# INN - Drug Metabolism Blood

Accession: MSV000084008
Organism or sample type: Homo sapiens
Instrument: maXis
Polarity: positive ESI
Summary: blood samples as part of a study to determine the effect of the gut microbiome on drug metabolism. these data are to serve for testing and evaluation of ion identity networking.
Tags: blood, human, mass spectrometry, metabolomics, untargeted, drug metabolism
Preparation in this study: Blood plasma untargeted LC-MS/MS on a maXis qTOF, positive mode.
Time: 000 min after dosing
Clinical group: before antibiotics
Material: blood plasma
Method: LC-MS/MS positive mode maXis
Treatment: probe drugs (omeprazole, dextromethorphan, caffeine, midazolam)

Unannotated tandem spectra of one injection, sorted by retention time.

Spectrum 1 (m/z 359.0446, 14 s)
132.005:2 199.993:5 204.029:5 255.037:3 256.752:1 259.011:2 269.049:18 270.058:2 271.065:2 287.061:3 301.039:4 313.047:1 315.050:4 359.046:100

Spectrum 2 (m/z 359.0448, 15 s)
132.003:2 146.021:2 160.032:3 180.903:2 199.989:3 204.023:3 257.051:5 269.051:21 287.060:5 301.039:9 302.035:2 315.054:4 316.049:2 359.046:100

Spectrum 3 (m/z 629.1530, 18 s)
279.057:3 315.080:13 337.063:100 338.067:13 629.150:7

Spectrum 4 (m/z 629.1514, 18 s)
315.081:12 337.062:100 338.065:12 629.150:9

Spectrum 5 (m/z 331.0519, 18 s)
95.064:2 124.006:3 156.032:2 164.007:2 183.045:2 189.985:2 199.042:2 200.076:2 225.056:11 243.062:6 269.052:7 287.056:6 305.065:11 331.054:100

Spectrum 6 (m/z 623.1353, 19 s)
243.065:5 287.057:7 331.049:100 332.051:9 333.050:8 337.066:4 349.055:9 475.996:5 477.987:5 540.005:14 558.016:3 623.136:36

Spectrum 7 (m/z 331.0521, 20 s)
138.022:7 179.049:8 207.048:5 219.052:6 223.037:8 225.059:18 243.066:11 247.062:5 261.073:7 269.048:18 287.054:8 305.067:48 329.094:6 331.054:100

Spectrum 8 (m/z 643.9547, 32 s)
315.080:100 353.026:87 354.032:53 396.988:45 450.850:79 465.780:50 467.969:92 500.993:84 502.982:82 516.763:95 560.749:82 584.701:45 586.993:84 634.775:68

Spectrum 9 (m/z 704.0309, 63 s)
84.084:8 269.934:4 294.939:7 364.876:6 400.824:4 470.938:5 513.880:5 514.426:6 603.453:5 643.615:5 644.011:100 645.012:12 645.991:7 685.981:7

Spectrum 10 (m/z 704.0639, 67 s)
83.022:5 220.936:4 382.998:4 418.886:4 601.743:4 643.851:3 644.011:100 644.808:4 645.024:19 685.993:4

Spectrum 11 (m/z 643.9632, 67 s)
216.925:21 426.852:22 442.946:27 478.366:16 570.827:14 599.924:16 618.686:16 634.573:12 641.005:22 642.355:19 643.960:100

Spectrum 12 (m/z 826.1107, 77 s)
188.069:15 190.077:8 203.050:9 204.053:10 205.098:30 621.759:13 621.973:8 622.027:100 624.024:16 631.864:7 642.801:9 671.720:11 677.474:10 736.900:9

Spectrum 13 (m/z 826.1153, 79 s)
188.072:16 206.103:12 351.959:8 455.988:9 522.966:8 540.169:9 622.029:100 622.986:9 623.040:19 644.026:14 653.025:11 681.949:8 686.153:9 758.007:7

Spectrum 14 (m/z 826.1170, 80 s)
188.073:8 205.099:72 206.102:7 226.955:7 249.065:10 463.068:7 622.025:100 623.035:17 623.079:7 642.779:7 644.024:17 725.863:8 813.428:9 818.934:7

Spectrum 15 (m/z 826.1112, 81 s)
188.067:19 205.098:43 206.106:12 207.108:9 249.058:18 271.947:14 354.928:8 622.025:100 623.023:24 624.021:13 688.486:12 705.999:10 709.574:8 739.277:9

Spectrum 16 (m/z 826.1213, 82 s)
146.056:6 188.071:16 189.069:6 201.075:6 205.097:32 248.986:6 352.911:7 393.988:5 508.575:7 545.489:7 569.878:8 605.710:6 622.028:100 623.024:27

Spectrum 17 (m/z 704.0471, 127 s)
214.924:5 407.877:3 411.851:4 504.897:7 548.926:4 596.866:4 602.020:5 644.006:100 644.546:3 645.009:28 645.399:4 645.914:7 646.013:3 702.295:4

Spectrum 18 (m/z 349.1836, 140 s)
86.094:11 114.046:10 229.048:9 260.947:10 322.877:9 349.184:100

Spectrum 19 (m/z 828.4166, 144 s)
204.057:47 208.056:67 209.115:41 260.954:59 286.972:52 343.134:61 373.187:44 393.032:42 511.896:45 609.081:44 785.417:56 806.072:100 825.096:68 828.428:95

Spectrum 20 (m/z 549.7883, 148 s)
110.070:10 159.095:11 171.082:3 175.038:3 271.178:4 279.125:5 288.217:4 296.156:7 312.131:3 324.144:10 470.219:3 481.761:3 516.217:3 549.790:100

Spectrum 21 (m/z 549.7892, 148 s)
110.073:14 138.067:5 159.079:5 165.077:6 175.121:6 288.209:9 296.153:13 297.156:12 316.128:8 324.142:9 352.884:5 410.986:5 479.419:5 549.787:100

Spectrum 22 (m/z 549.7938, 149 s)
110.071:31 111.075:6 130.067:6 159.091:7 175.123:18 176.114:7 288.139:7 324.136:7 339.118:6 402.292:6 488.240:9 538.789:7 542.965:7 549.788:100

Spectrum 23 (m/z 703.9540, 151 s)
135.000:5 167.033:5 186.076:7 203.069:6 274.100:13 292.097:5 368.866:6 455.768:5 579.984:6 607.997:9 644.009:100 645.016:17 662.253:7 673.678:8

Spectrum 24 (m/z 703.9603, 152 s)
80.945:7 155.033:8 204.091:16 214.075:7 274.092:12 310.108:9 346.955:8 560.869:9 612.751:8 618.959:12 640.911:9 644.017:100 644.072:8 645.027:13

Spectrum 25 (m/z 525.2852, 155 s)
265.042:5 312.872:5 336.892:7 345.143:10 364.071:7 387.205:8 400.911:12 465.165:9 480.948:6 501.919:6 525.285:100

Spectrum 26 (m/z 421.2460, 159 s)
136.063:6 169.987:7 183.136:8 247.142:6 263.168:8 302.841:6 302.983:4 319.981:4 322.112:6 325.191:5 327.967:7 360.955:4 377.222:6 421.241:100

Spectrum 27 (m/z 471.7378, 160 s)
86.097:100 110.071:20 173.131:13 225.125:11 245.189:15 296.150:23 306.119:13 324.142:18 364.207:10 393.197:14 398.191:10 435.171:26 444.964:11 445.961:11

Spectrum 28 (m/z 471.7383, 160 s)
86.096:100 110.068:5 132.101:46 134.101:6 183.115:6 245.185:23 288.143:6 296.151:19 324.146:10 325.145:8 327.146:6 356.281:6 453.192:11 470.221:6

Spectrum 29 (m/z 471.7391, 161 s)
86.096:100 132.104:28 142.939:5 174.126:5 245.186:26 248.193:6 296.150:10 306.124:6 324.147:9 369.138:6 396.992:6 397.664:6 406.165:8 435.191:8

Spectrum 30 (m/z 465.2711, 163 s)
86.095:6 161.022:6 268.965:10 275.946:8 289.025:8 304.863:7 304.955:6 335.878:12 346.883:8 366.898:7 403.488:10 425.070:8 439.042:8 465.270:100

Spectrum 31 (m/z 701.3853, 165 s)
136.006:7 200.950:8 342.858:8 351.716:5 426.966:5 446.873:5 454.751:5 478.865:6 603.702:6 622.044:5 642.739:6 644.013:100 645.029:8 645.795:5

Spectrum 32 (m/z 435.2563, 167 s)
90.969:8 162.936:5 208.003:9 212.943:5 242.074:10 246.969:9 261.072:7 345.977:8 376.852:5 402.168:10 416.169:11 420.196:9 435.257:100

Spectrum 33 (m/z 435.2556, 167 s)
80.948:7 117.995:5 143.974:6 164.072:9 214.916:13 248.915:8 298.927:7 318.858:9 351.864:14 381.999:6 411.940:7 433.201:6 435.258:100

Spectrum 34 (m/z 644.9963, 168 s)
90.975:74 365.863:51 425.074:49 440.956:74 461.045:72 530.889:100 538.800:84 551.780:60 555.203:47 583.925:58 584.793:49 587.341:60 627.038:47 643.163:49

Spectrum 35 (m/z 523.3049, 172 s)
183.111:46 258.990:46 269.137:63 301.114:35 306.923:46 351.400:100 390.020:37 406.986:60 411.978:58 418.864:33 426.143:49 428.009:56 477.886:40 521.291:74

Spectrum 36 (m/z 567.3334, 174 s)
138.054:9 153.051:15 154.998:8 195.959:8 373.215:7 405.261:9 433.158:11 440.884:8 468.768:9 527.189:7 537.794:10 543.051:10 565.281:9 567.337:100

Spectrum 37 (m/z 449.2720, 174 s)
185.090:6 203.174:6 250.004:7 273.071:9 290.135:8 310.848:5 322.916:7 344.863:7 344.979:8 357.841:8 360.034:10 391.240:7 447.249:6 449.273:100

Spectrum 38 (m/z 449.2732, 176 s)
146.951:7 153.123:13 246.862:12 277.871:14 345.014:9 350.925:8 360.199:10 384.005:7 388.961:7 390.261:10 391.241:8 426.494:7 447.251:10 449.275:100

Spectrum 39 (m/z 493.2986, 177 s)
102.054:8 234.075:9 258.959:9 273.106:8 288.895:8 316.944:13 320.129:16 348.175:9 387.184:8 435.053:10 457.187:14 491.064:8 491.289:8 493.295:100

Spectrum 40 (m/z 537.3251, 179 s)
133.084:7 177.116:11 199.125:11 223.115:11 238.124:9 363.249:7 363.275:9 378.841:7 395.932:7 397.274:11 475.033:7 475.577:8 493.391:7 537.328:100

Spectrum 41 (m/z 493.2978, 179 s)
80.947:10 133.984:9 212.033:11 243.024:10 298.984:10 310.953:8 315.152:11 377.180:10 394.917:9 408.164:9 412.846:9 454.898:8 459.120:8 493.304:100

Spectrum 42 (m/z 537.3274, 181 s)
252.899:6 282.910:6 286.888:9 347.223:5 356.838:7 365.253:6 376.076:5 392.865:8 397.154:10 429.119:5 475.913:8 479.001:6 517.944:8 537.325:100

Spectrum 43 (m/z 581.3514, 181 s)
166.090:15 264.973:11 335.847:9 367.039:10 385.896:9 404.477:9 428.276:11 454.055:11 497.220:11 523.115:8 551.233:8 552.071:11 578.313:9 581.348:100

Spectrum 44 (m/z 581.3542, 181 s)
135.005:7 217.092:8 274.030:6 287.203:7 378.980:6 379.236:7 384.881:8 417.740:13 490.833:9 491.897:11 546.253:8 562.761:8 575.643:7 581.356:100

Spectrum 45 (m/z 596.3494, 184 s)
180.098:5 343.171:10 344.173:53 345.179:25 346.183:9 468.245:13 469.258:13 470.144:7 470.258:19 471.272:11 475.394:6 593.331:100 594.336:46 596.348:27

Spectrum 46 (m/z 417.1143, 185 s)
109.104:5 130.066:5 214.016:4 228.033:80 229.034:7 230.036:5 246.045:100 247.047:13 248.056:5 264.054:31 356.975:4 374.019:3 379.059:5 417.115:61

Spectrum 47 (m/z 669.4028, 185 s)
190.082:7 288.063:15 452.545:9 481.074:9 486.056:9 489.943:7 494.068:7 506.562:9 577.090:12 622.022:25 622.060:21 623.033:10 632.973:7 669.402:100

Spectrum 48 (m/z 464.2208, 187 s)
146.092:14 228.154:12 239.112:9 269.136:10 270.131:10 288.161:20 293.233:13 297.116:19 303.957:12 307.094:12 399.281:15 402.012:10 430.298:10 464.221:100

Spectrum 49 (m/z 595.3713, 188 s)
172.012:10 215.176:7 224.284:9 341.114:8 367.061:8 411.937:14 417.992:7 431.042:8 469.949:7 478.531:9 537.071:8 571.952:8 593.343:26 595.365:100

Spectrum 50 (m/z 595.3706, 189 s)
235.127:5 256.969:6 306.189:4 344.162:4 382.818:5 402.221:5 431.996:6 471.190:4 475.991:4 490.994:5 536.925:5 537.133:5 593.331:6 595.365:100

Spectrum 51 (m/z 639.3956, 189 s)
253.948:8 293.098:9 314.931:7 358.902:9 388.862:10 409.301:8 420.185:10 431.300:8 461.324:7 515.998:11 552.099:6 576.855:6 584.811:6 639.387:100

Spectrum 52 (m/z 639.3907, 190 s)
83.022:9 132.017:8 277.890:5 286.890:5 300.152:5 469.880:6 505.884:5 506.925:5 507.173:4 507.881:5 573.358:6 579.920:5 601.133:5 639.391:100

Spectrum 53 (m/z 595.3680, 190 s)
198.916:11 227.904:7 232.950:8 240.921:10 287.139:10 301.120:7 343.322:8 436.721:8 479.214:7 501.804:8 534.166:8 538.888:8 577.309:11 595.367:100

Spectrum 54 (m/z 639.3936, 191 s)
107.965:7 133.081:4 156.010:4 216.924:6 219.063:6 293.145:6 320.064:5 407.090:9 446.027:5 507.142:4 519.181:4 528.449:6 610.220:5 639.393:100

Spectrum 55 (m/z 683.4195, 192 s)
102.056:6 319.169:8 357.940:5 383.992:7 409.154:8 416.849:5 442.052:5 485.816:5 518.829:7 555.023:6 565.295:7 604.631:7 612.784:5 683.415:100

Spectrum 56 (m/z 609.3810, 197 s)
158.966:9 160.008:11 164.071:9 273.215:12 303.168:35 305.183:15 336.927:9 464.004:10 480.238:12 485.251:15 486.253:9 554.229:10 560.008:10 609.377:100

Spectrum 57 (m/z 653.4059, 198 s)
83.022:5 274.105:6 283.260:6 303.812:4 305.759:5 310.089:5 351.049:4 415.878:5 475.888:4 507.874:5 531.880:5 593.355:5 644.803:5 653.410:100

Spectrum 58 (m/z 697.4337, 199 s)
110.072:9 271.054:6 309.167:6 371.166:7 384.986:5 428.911:6 457.204:6 556.305:6 578.146:7 593.439:7 623.786:10 687.170:5 695.421:7 697.434:100

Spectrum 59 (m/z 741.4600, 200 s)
110.071:8 136.077:10 143.054:12 149.023:8 158.021:11 214.974:11 255.209:12 283.135:8 354.919:10 419.212:14 483.262:9 493.991:9 708.238:15 741.456:100

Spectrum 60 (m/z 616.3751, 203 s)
248.909:45 276.895:45 291.940:50 331.951:44 385.307:100 393.958:42 403.325:46 419.001:41 455.995:48 460.996:47 477.987:83 515.183:40 558.037:62 613.309:67

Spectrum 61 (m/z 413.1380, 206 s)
142.938:100 161.099:8 209.136:7 210.978:7 211.112:8 253.198:7 276.200:8 299.113:9 301.142:11 343.093:9 367.107:7 372.946:9 411.268:11 413.143:14

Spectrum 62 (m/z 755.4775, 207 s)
86.090:6 135.004:9 167.094:7 171.110:6 271.203:6 337.085:7 352.836:6 384.844:6 414.899:6 416.802:6 444.750:6 548.984:6 668.715:6 755.476:100

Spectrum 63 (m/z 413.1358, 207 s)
95.089:10 142.938:100 145.124:8 199.020:8 199.148:7 227.175:7 241.188:9 256.842:7 312.951:7 329.128:7 371.745:9 376.966:8 411.036:14 411.249:46

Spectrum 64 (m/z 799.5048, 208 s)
136.076:12 234.088:11 324.210:8 331.001:9 388.788:8 401.924:9 470.210:8 489.262:8 498.771:9 517.137:9 521.140:8 601.759:8 742.378:8 799.503:100

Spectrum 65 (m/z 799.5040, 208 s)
86.096:7 185.048:8 265.268:7 319.082:7 382.240:7 398.892:9 450.781:7 459.933:8 506.275:8 560.297:7 684.206:7 749.646:8 760.121:11 799.505:100

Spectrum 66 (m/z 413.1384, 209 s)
118.986:8 142.940:100 160.987:10 170.123:8 177.115:8 184.096:8 248.080:8 254.212:10 271.220:12 332.228:8 354.978:13 411.248:44 411.305:15 413.138:11

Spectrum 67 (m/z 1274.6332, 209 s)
978.528:48 1084.485:66 1252.695:62 1257.044:52 1258.105:64 1259.190:60 1259.412:62 1261.705:100 1263.055:58 1267.036:50 1270.503:74 1270.601:54 1271.871:66 1272.390:65

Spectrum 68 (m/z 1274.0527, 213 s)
395.259:70 1025.246:63 1138.347:62 1229.244:98 1233.384:64 1240.299:87 1243.893:66 1247.128:68 1254.816:89 1259.957:80 1261.785:91 1271.107:100 1271.193:87 1274.047:66

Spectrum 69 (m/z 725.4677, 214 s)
80.948:11 115.092:10 164.921:9 172.123:9 213.087:10 378.874:11 414.238:13 574.161:13 578.198:9 589.801:10 644.990:9 692.004:10 692.662:11 725.464:100

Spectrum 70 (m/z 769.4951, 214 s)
84.081:10 86.096:12 238.115:10 271.219:11 305.907:10 378.875:11 446.892:11 487.199:14 523.930:10 614.792:11 741.391:12 754.690:10 764.439:18 769.497:100

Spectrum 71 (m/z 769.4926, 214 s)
80.948:6 159.102:10 207.112:6 217.082:5 379.011:5 434.815:5 522.813:7 539.870:5 555.281:6 556.330:9 638.745:5 639.793:5 729.769:6 769.494:100

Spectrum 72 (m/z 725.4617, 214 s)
86.096:9 177.131:5 262.842:7 303.994:6 394.155:8 426.714:9 467.021:5 490.470:5 554.794:6 577.955:5 596.602:7 613.869:7 633.059:5 725.465:100

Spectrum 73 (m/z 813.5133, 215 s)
101.070:13 196.082:9 248.085:11 275.136:9 310.149:10 556.596:10 567.299:9 573.300:9 625.919:11 681.846:10 726.974:9 758.734:12 766.508:13 813.525:100

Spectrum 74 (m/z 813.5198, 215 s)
82.943:8 129.098:8 136.072:7 222.131:7 237.169:11 415.237:7 475.951:7 532.941:7 593.976:8 696.292:7 700.767:7 773.386:7 796.389:11 813.515:100

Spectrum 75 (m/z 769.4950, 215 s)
161.017:11 167.079:11 226.956:12 301.871:12 462.752:13 506.283:11 535.241:11 597.601:11 605.865:12 635.265:11 652.897:11 726.871:20 749.817:15 769.499:100

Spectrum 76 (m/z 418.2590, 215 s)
133.086:13 181.140:14 188.038:17 197.845:7 198.789:8 234.890:11 246.915:7 367.349:12 378.055:14 380.133:11 385.211:10 396.067:7 397.069:8 418.258:100

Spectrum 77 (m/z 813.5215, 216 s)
101.072:9 120.081:17 129.105:10 136.078:10 166.108:12 168.066:11 466.709:11 527.297:10 547.842:10 585.239:13 702.971:10 706.734:10 732.614:15 813.518:100

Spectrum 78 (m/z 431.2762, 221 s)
76.037:4 137.134:4 158.079:3 177.916:4 238.142:5 239.175:3 339.257:4 340.278:4 345.158:4 372.922:3 404.789:3 413.169:3 414.316:4 431.276:100

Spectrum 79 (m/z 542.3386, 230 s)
103.071:7 145.086:7 200.904:4 209.124:6 220.160:8 285.060:7 302.765:5 365.282:8 453.226:6 458.411:6 469.688:10 527.275:7 539.323:8 542.336:100

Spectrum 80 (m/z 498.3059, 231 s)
103.074:9 107.070:7 231.141:8 244.228:10 275.223:7 279.160:7 362.964:9 401.965:9 431.056:7 450.028:8 467.044:7 478.205:7 495.807:7 498.311:100

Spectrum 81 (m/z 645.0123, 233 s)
158.952:38 216.923:51 269.006:52 336.983:40 363.107:40 367.760:100 388.908:57 456.704:60 484.008:76 522.773:41 563.163:48 601.170:49 614.864:56 645.021:90

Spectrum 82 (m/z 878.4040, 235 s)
225.123:5 244.072:7 270.719:6 308.126:100 309.134:33 327.138:6 494.039:6 593.261:18 594.256:12 601.969:6 627.604:7 666.095:6 727.051:7 860.005:6

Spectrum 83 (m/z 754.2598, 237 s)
200.134:8 286.132:21 299.143:77 300.143:29 317.097:11 329.094:8 365.022:9 450.118:18 468.133:23 584.260:100 585.267:38 586.259:13 725.414:11 737.263:9

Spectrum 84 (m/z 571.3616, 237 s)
117.990:21 159.023:15 220.941:14 250.887:15 296.186:17 333.209:14 364.752:15 374.794:15 384.915:27 395.314:14 514.228:17 532.097:14 553.346:17 571.358:100

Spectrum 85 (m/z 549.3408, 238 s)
103.075:11 148.107:11 199.140:8 263.190:7 265.099:11 312.168:8 353.122:9 373.299:12 378.900:7 384.948:9 413.204:8 421.008:10 546.341:8 549.343:100

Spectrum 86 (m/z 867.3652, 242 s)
200.139:11 437.220:16 453.167:100 454.171:23 454.207:9 455.167:15 456.126:10 474.853:11 482.907:12 595.265:9 681.962:9 719.461:9 726.860:10 826.831:9

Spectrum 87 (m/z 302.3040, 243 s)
83.023:100 184.982:60 247.243:54 253.955:89 261.151:92 276.904:94 286.009:92 300.229:54

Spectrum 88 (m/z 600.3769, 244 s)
89.062:16 142.932:11 169.128:11 182.079:12 191.137:13 194.125:18 212.111:12 239.165:12 280.956:14 304.166:16 445.873:12 461.321:11 535.141:12 600.374:100

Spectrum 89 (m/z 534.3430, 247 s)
234.175:19 338.834:18 355.194:20 399.241:18 415.182:23 418.837:20 459.819:18 467.125:18 481.122:21 481.412:26 531.224:25 532.219:19 532.321:20 534.341:100

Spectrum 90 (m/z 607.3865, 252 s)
89.058:16 161.118:11 188.117:13 191.129:24 257.111:11 278.131:13 335.163:10 346.825:12 429.172:12 470.803:12 473.743:11 514.698:11 600.673:13 607.381:100

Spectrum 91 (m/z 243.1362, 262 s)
148.902:9 156.888:7 189.018:8 220.872:20 243.135:100
